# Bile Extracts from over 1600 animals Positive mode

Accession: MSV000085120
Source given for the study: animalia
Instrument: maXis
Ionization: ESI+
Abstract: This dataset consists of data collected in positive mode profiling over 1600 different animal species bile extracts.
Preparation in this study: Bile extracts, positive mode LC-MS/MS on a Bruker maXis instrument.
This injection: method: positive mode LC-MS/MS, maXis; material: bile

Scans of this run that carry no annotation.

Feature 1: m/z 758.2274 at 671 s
158.965=0.06
167.056=0.39
184.074=0.37
200.955=0.07
216.926=0.12
221.080=0.05
225.041=0.28
226.949=0.29
227.039=0.05
239.023=0.06
239.096=0.38
240.097=0.18
241.085=0.06
270.972=0.05
299.063=1.00
300.053=0.11
301.062=0.11
342.020=0.05
344.974=0.15
345.983=0.05
346.941=0.05
355.069=0.22
356.015=0.07
356.074=0.13
359.027=0.31
360.024=0.22
361.036=0.10
415.034=0.26
416.031=0.06
418.993=0.05
421.236=0.16
429.084=0.20
430.072=0.05
503.109=0.13
505.103=0.05
620.523=0.08

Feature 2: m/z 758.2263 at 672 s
158.966=0.19
167.023=0.09
167.058=0.48
168.050=0.09
169.048=0.11
184.073=0.63
200.955=0.19
216.922=0.19
221.081=0.10
225.044=0.27
226.948=0.59
239.091=0.36
270.979=0.09
281.060=0.11
285.006=0.11
299.061=1.00
300.062=0.32
301.049=0.18
303.022=0.10
344.977=0.13
355.077=0.23
356.055=0.10
357.075=0.10
359.032=0.44
360.019=0.09
360.045=0.10
361.021=0.11
415.033=0.23
416.037=0.13
419.003=0.10
420.870=0.12
421.235=0.18
429.089=0.21
430.074=0.10
503.113=0.13
505.111=0.09

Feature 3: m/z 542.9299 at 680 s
132.969=0.05
134.956=0.05
135.002=1.00
136.003=0.10
158.970=0.11
190.039=0.05
200.949=0.20
202.989=0.10
270.977=0.16
312.293=0.06
478.274=0.06

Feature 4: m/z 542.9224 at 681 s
134.019=0.05
135.001=1.00
158.962=0.14
172.981=0.05
200.946=0.14
204.055=0.06
269.016=0.06
269.993=0.06
270.977=0.19
478.302=0.06

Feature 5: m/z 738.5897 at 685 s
107.968=0.03
158.956=0.08
184.064=0.03
226.949=0.25
246.976=0.03
270.975=0.07
289.966=0.03
400.229=0.03
400.983=0.03
421.210=0.05
421.238=0.08
459.394=0.03
670.458=0.06
670.609=1.00
671.557=0.16
671.607=0.40
672.606=0.08
673.634=0.03

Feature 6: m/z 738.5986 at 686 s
135.005=0.04
158.958=0.03
216.915=0.03
226.948=0.12
227.956=0.03
244.986=0.02
270.979=0.05
421.237=0.07
670.436=0.02
670.611=1.00
671.613=0.54
672.620=0.14
673.595=0.02
673.627=0.03

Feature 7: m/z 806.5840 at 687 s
132.092=0.02
134.988=0.02
135.006=0.03
146.983=0.08
184.075=0.16
185.079=0.02
226.954=0.12
267.268=0.03
270.974=0.06
294.940=0.02
312.048=0.02
325.187=0.02
362.923=0.03
463.144=0.02
473.957=0.02
605.544=0.02
621.426=0.04
621.463=0.03
625.511=0.03
627.540=0.02
670.385=0.02
670.476=0.07
670.612=1.00
671.393=0.02
671.537=0.10
671.615=0.45
672.630=0.10
673.600=0.03
749.513=0.03

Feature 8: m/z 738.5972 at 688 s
158.960=0.02
226.953=0.06
670.607=1.00
671.487=0.02
671.610=0.43
672.613=0.10

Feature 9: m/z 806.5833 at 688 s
146.977=0.07
184.067=0.09
226.944=0.03
270.973=0.02
670.420=0.04
670.476=0.05
670.607=1.00
671.472=0.03
671.537=0.07
671.615=0.41
672.612=0.11
673.614=0.03

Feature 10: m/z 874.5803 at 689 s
146.979=0.03
158.964=1.00
160.967=0.02
218.917=0.03
226.880=0.04
226.949=0.73
228.922=0.02
228.949=0.03
270.979=0.09
298.171=0.02
325.983=0.02
585.198=0.02
627.500=0.02
670.474=0.02
670.610=0.27
671.622=0.11
672.618=0.02
751.470=0.02

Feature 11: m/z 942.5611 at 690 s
158.925=0.02
158.964=0.37
226.951=1.00
227.955=0.03
270.963=0.03
294.937=0.14
362.897=0.02
670.610=0.14
671.605=0.06

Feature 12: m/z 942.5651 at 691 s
158.963=0.29
226.950=1.00
227.956=0.05
294.936=0.10
670.605=0.16
671.610=0.05

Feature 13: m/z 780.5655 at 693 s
98.985=0.02
146.982=0.09
184.071=0.16
226.949=0.07
267.263=0.03
302.994=0.03
421.212=0.03
445.038=0.03
510.284=0.08
511.286=0.04
573.481=0.04
595.435=0.04
595.473=0.07
644.340=0.02
644.465=0.10
644.593=1.00
645.428=0.04
645.595=0.47
646.248=0.03
646.594=0.09
647.204=0.02
647.572=0.03
670.624=0.03
719.464=0.02
720.459=0.03
723.462=0.03
778.529=0.03

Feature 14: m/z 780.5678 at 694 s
146.982=0.10
158.969=0.04
184.076=0.15
185.079=0.03
226.945=0.06
315.000=0.03
421.242=0.03
510.278=0.13
511.280=0.05
573.481=0.03
577.516=0.06
595.430=0.06
595.464=0.04
597.490=0.03
644.469=0.07
644.591=1.00
645.502=0.05
645.597=0.53
646.264=0.03
646.541=0.03
646.596=0.13
647.256=0.02
647.576=0.02
647.634=0.02
719.469=0.03
723.456=0.02
778.525=0.04

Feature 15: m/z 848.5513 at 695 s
136.003=0.04
146.980=0.17
158.965=1.00
167.056=0.04
176.973=0.03
226.907=0.07
226.950=0.90
228.951=0.04
269.991=0.04
341.108=0.04
510.236=0.08
510.278=0.12
573.493=0.04
595.479=0.04
596.474=0.04
599.514=0.04
616.311=0.03
644.524=0.05
644.592=0.18
645.571=0.05
646.173=0.04
646.589=0.05
679.461=0.04
719.455=0.05
782.557=0.04

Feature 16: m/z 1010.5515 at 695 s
146.984=0.05
158.963=0.24
226.950=1.00
227.937=0.03
227.960=0.02
270.976=0.02
294.907=0.05
294.938=0.06
298.012=0.02
301.223=0.02
326.953=0.02
362.927=0.06
366.139=0.02
406.945=0.03
421.235=0.02
430.915=0.03
489.886=0.02
670.617=0.10
671.610=0.08
672.630=0.02

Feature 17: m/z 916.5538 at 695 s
107.968=0.02
146.947=0.02
146.983=0.04
158.964=0.51
184.077=0.02
203.015=0.02
226.875=0.02
226.951=1.00
227.944=0.04
294.937=0.09
510.289=0.06
511.278=0.02
595.487=0.05
644.540=0.06
644.586=0.13
645.561=0.03
645.596=0.06
646.261=0.05
670.613=0.03
723.495=0.03
778.528=0.02
779.522=0.03
780.564=0.03
782.566=0.03
784.617=0.02

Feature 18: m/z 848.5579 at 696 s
146.984=0.25
158.910=0.05
158.965=0.80
200.956=0.07
225.108=0.07
226.952=1.00
227.970=0.05
257.075=0.05
261.051=0.05
304.981=0.05
451.010=0.05
510.282=0.21
511.269=0.08
575.498=0.05
595.462=0.05
644.596=0.33
644.733=0.05
645.578=0.07
645.625=0.12
646.258=0.16
670.620=0.05
778.529=0.11
779.550=0.05
782.594=0.06
784.547=0.06

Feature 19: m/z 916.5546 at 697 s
146.983=0.04
158.966=0.31
165.934=0.02
226.952=1.00
227.955=0.04
270.969=0.03
294.933=0.10
510.245=0.03
510.295=0.05
644.586=0.12
645.505=0.02
645.601=0.04
647.021=0.02
723.475=0.02
778.538=0.03
779.522=0.03

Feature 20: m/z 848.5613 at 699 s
135.003=0.11
146.973=0.09
158.964=1.00
159.972=0.04
226.952=0.58
227.959=0.05
270.981=0.06
340.041=0.03
440.182=0.03
494.291=0.06
507.203=0.03
510.255=0.11
510.288=0.11
511.270=0.07
577.519=0.05
595.474=0.06
599.519=0.04
600.454=0.03
644.601=0.18
645.551=0.04
645.599=0.10
646.556=0.03
685.443=0.03
719.454=0.07
725.494=0.03
778.544=0.13
782.599=0.04

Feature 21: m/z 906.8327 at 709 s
146.977=0.03
158.960=0.07
162.045=0.05
195.003=0.02
200.962=0.04
216.923=0.03
226.887=0.03
226.951=1.00
227.957=0.04
237.230=0.02
241.036=0.03
270.980=0.05
294.937=0.13
331.188=0.03
348.999=0.03
362.874=0.08
362.922=0.35
363.923=0.03
364.935=0.02
396.037=0.02
430.817=0.03
430.916=0.21
431.888=0.03
450.969=0.02
495.274=0.02
496.919=0.02
498.859=0.03
498.898=0.06
510.246=0.03
510.283=0.04
564.151=0.03
566.832=0.02
566.880=0.02
634.828=0.03
634.878=0.06

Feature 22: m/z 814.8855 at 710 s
135.002=0.24
146.978=0.10
158.965=0.07
184.069=0.05
200.954=0.10
226.954=0.52
227.953=0.08
228.955=0.06
268.962=0.06
269.977=0.08
270.977=1.00
271.980=0.05
272.092=0.05
321.143=0.08
336.913=0.07
336.935=0.07
338.945=0.07
362.922=0.10
406.917=0.07
406.948=0.09
406.983=0.07
421.233=0.15
474.928=0.07
503.250=0.05
628.539=0.05
811.529=0.07
811.620=0.08

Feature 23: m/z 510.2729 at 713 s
158.968=0.06
176.068=0.05
226.950=0.07
241.040=0.08
373.226=0.12
510.280=1.00

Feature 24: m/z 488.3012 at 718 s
146.982=0.12
149.022=0.07
158.974=0.06
203.042=0.08
216.128=0.06
217.075=0.05
221.055=0.07
226.949=0.09
321.115=0.14
321.141=0.15
322.146=0.05
413.262=0.10
421.188=0.08
421.228=0.41
422.238=0.15
470.289=0.08
471.288=0.06
488.302=1.00

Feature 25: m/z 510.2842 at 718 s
158.969=0.05
510.282=1.00

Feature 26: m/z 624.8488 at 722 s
134.971=0.04
135.000=0.04
149.022=0.04
158.962=0.22
176.070=0.05
200.947=0.06
216.922=0.32
216.993=0.04
218.920=0.15
221.134=0.04
226.950=0.57
227.941=0.04
264.264=0.04
270.970=0.05
272.095=0.04
284.921=0.06
285.008=0.04
291.925=0.04
350.961=0.04
352.889=0.04
354.904=0.04
354.962=0.04
356.057=0.05
407.199=0.05
421.232=0.26
422.229=0.07
510.276=0.20
539.978=0.05
541.011=0.05
621.883=0.08
622.025=1.00
622.576=0.04
623.030=0.21

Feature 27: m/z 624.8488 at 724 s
135.004=0.07
158.965=0.22
200.950=0.09
216.887=0.04
216.922=0.35
218.921=0.16
226.880=0.04
226.950=0.68
264.271=0.03
270.981=0.12
286.992=0.04
321.064=0.03
321.134=0.05
339.015=0.03
342.055=0.03
351.218=0.03
352.873=0.05
354.844=0.05
421.143=0.04
421.234=0.32
422.214=0.05
477.973=0.03
510.284=0.10
540.005=0.08
541.016=0.03
560.233=0.06
578.273=0.04
621.932=0.08
622.031=1.00
623.042=0.13

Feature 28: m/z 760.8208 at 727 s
134.998=0.04
146.963=0.03
158.966=0.15
159.971=0.02
164.012=0.04
184.071=1.00
185.077=0.10
186.079=0.05
200.950=0.04
216.919=0.26
218.919=0.07
226.949=0.43
227.920=0.02
227.962=0.02
228.959=0.02
270.963=0.05
352.889=0.06
362.925=0.03
406.948=0.02
420.876=0.03
421.228=0.05
422.224=0.02
463.217=0.03
510.262=0.03
690.625=0.04
691.582=0.02

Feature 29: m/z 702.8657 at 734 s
158.964=0.11
184.073=0.67
185.075=0.04
226.951=1.00
227.955=0.04
294.939=0.09
362.927=0.24
430.914=0.14
498.909=0.02

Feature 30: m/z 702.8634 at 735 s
158.963=0.23
184.072=0.78
185.073=0.04
226.951=1.00
227.932=0.02
227.954=0.03
294.938=0.04
362.919=0.10
430.905=0.04

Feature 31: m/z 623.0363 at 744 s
168.002=0.03
204.973=0.05
247.924=0.04
285.951=0.04
287.945=0.06
289.942=0.09
290.009=0.04
290.927=0.04
291.938=0.04
292.923=0.06
310.991=0.03
311.948=0.04
331.953=0.10
333.939=0.05
336.953=0.03
349.964=0.04
351.961=0.09
353.952=0.07
371.971=0.05
373.971=0.03
391.971=0.05
393.970=0.22
395.968=0.07
413.976=0.13
415.967=0.15
455.918=0.04
455.984=0.20
457.991=0.04
475.994=0.23
477.005=0.03
477.991=0.43
519.989=0.04
540.006=1.00
541.001=0.08
558.019=0.29
623.035=0.77

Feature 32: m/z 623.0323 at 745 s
125.990=0.07
204.971=0.05
227.957=0.04
248.979=0.05
269.941=0.04
287.946=0.05
289.945=0.09
290.922=0.06
310.941=0.04
329.957=0.05
331.945=0.14
349.966=0.06
351.964=0.09
352.945=0.08
353.962=0.06
373.973=0.05
391.962=0.04
393.969=0.25
395.968=0.04
413.975=0.12
415.971=0.17
455.986=0.31
457.983=0.05
475.993=0.19
476.995=0.05
477.855=0.05
477.918=0.05
477.986=0.46
478.981=0.04
494.008=0.04
519.988=0.04
540.006=0.95
541.016=0.12
557.917=0.04
558.016=0.33
623.031=1.00

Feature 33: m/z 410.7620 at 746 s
121.022=0.04
125.000=0.04
155.013=0.04
162.991=0.04
163.013=0.08
165.000=0.04
181.016=0.07
184.074=0.07
185.083=0.05
216.971=0.17
258.047=0.06
259.051=0.04
264.268=0.05
271.115=0.04
315.016=0.05
319.194=0.16
320.200=0.06
337.121=0.04
337.203=1.00
338.189=0.12
339.225=0.08
341.175=0.15
345.321=0.04
353.205=0.05
355.213=0.11
357.218=0.09
359.198=0.04
372.268=0.05

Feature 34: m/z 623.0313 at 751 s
204.975=0.05
245.932=0.04
248.981=0.03
269.934=0.06
287.949=0.04
289.943=0.06
290.927=0.05
291.942=0.04
311.952=0.04
329.959=0.05
331.954=0.11
333.950=0.04
334.930=0.03
351.963=0.10
353.952=0.03
354.942=0.04
373.962=0.04
393.972=0.20
395.969=0.05
411.979=0.03
413.974=0.16
414.968=0.03
415.974=0.15
416.966=0.03
455.985=0.19
457.984=0.06
475.996=0.22
477.989=0.34
478.981=0.05
494.003=0.03
540.004=1.00
541.009=0.13
558.019=0.31
559.014=0.03
623.030=0.87

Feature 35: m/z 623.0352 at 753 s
125.992=0.05
248.982=0.04
269.937=0.05
287.948=0.05
289.945=0.07
290.920=0.05
291.938=0.05
292.926=0.03
311.949=0.03
329.957=0.06
331.956=0.18
333.949=0.06
349.962=0.04
351.962=0.10
352.949=0.05
353.956=0.08
371.971=0.04
373.961=0.05
393.970=0.27
395.963=0.06
411.976=0.04
413.977=0.15
414.956=0.04
415.974=0.16
455.988=0.21
457.983=0.07
475.994=0.24
477.990=0.41
478.990=0.05
540.005=0.98
541.007=0.13
558.016=0.32
559.020=0.04
623.031=1.00

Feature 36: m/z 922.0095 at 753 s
221.003=0.03
224.951=0.03
282.888=0.04
289.887=0.04
301.047=0.03
301.077=0.06
301.144=0.21
302.140=0.07
337.012=0.03
361.789=0.03
404.891=0.03
621.973=0.05
622.017=0.05
641.517=0.03
643.993=0.03
696.217=0.03
733.831=0.03
765.950=0.03
812.774=0.03
841.231=0.04
922.014=1.00

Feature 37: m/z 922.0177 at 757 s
301.139=0.17
302.111=0.02
302.151=0.04
405.015=0.03
621.993=0.05
622.893=0.02
677.936=0.02
677.991=0.04
702.569=0.02
712.242=0.03
780.916=0.02
789.968=0.03
922.013=1.00

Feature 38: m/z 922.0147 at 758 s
200.975=0.03
301.147=0.21
302.145=0.05
342.932=0.02
425.954=0.02
431.963=0.03
491.925=0.02
581.231=0.03
622.039=0.08
644.977=0.02
677.990=0.03
708.713=0.03
741.212=0.02
761.823=0.03
780.636=0.03
789.983=0.05
790.729=0.03
809.473=0.02
922.016=1.00

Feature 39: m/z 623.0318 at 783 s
125.991=0.04
245.938=0.04
247.934=0.04
269.935=0.04
274.930=0.04
287.950=0.06
289.942=0.08
290.929=0.04
291.941=0.04
309.952=0.04
311.946=0.04
329.958=0.06
331.953=0.12
333.951=0.05
351.959=0.09
352.945=0.04
353.957=0.07
354.941=0.04
373.970=0.05
391.974=0.04
393.969=0.22
395.963=0.04
411.982=0.04
413.978=0.16
415.972=0.15
416.965=0.04
455.988=0.21
457.985=0.07
475.994=0.26
477.989=0.39
478.985=0.06
540.006=1.00
541.011=0.12
558.018=0.34
559.026=0.05
623.032=0.90

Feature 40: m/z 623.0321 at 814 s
204.974=0.04
245.940=0.04
247.932=0.03
269.936=0.03
274.931=0.04
287.944=0.05
289.943=0.07
290.929=0.04
291.942=0.04
309.954=0.04
311.946=0.04
329.958=0.04
331.953=0.12
333.950=0.05
349.964=0.03
351.959=0.10
353.955=0.04
371.969=0.04
373.962=0.04
393.970=0.27
395.966=0.06
411.975=0.04
413.977=0.17
414.962=0.03
415.971=0.15
416.968=0.05
455.986=0.21
457.980=0.06
475.993=0.25
477.988=0.39
478.985=0.05
540.006=1.00
541.010=0.11
558.017=0.34
559.026=0.05
623.031=0.92

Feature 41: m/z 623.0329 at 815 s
125.994=0.05
269.938=0.06
287.946=0.04
289.943=0.06
290.926=0.05
291.940=0.05
331.953=0.14
349.965=0.04
351.960=0.10
353.957=0.06
354.944=0.04
393.971=0.24
395.967=0.04
413.978=0.14
415.975=0.16
455.987=0.20
457.990=0.07
475.993=0.24
477.988=0.43
478.989=0.05
540.006=1.00
541.009=0.14
558.016=0.34
559.019=0.04
623.032=0.93
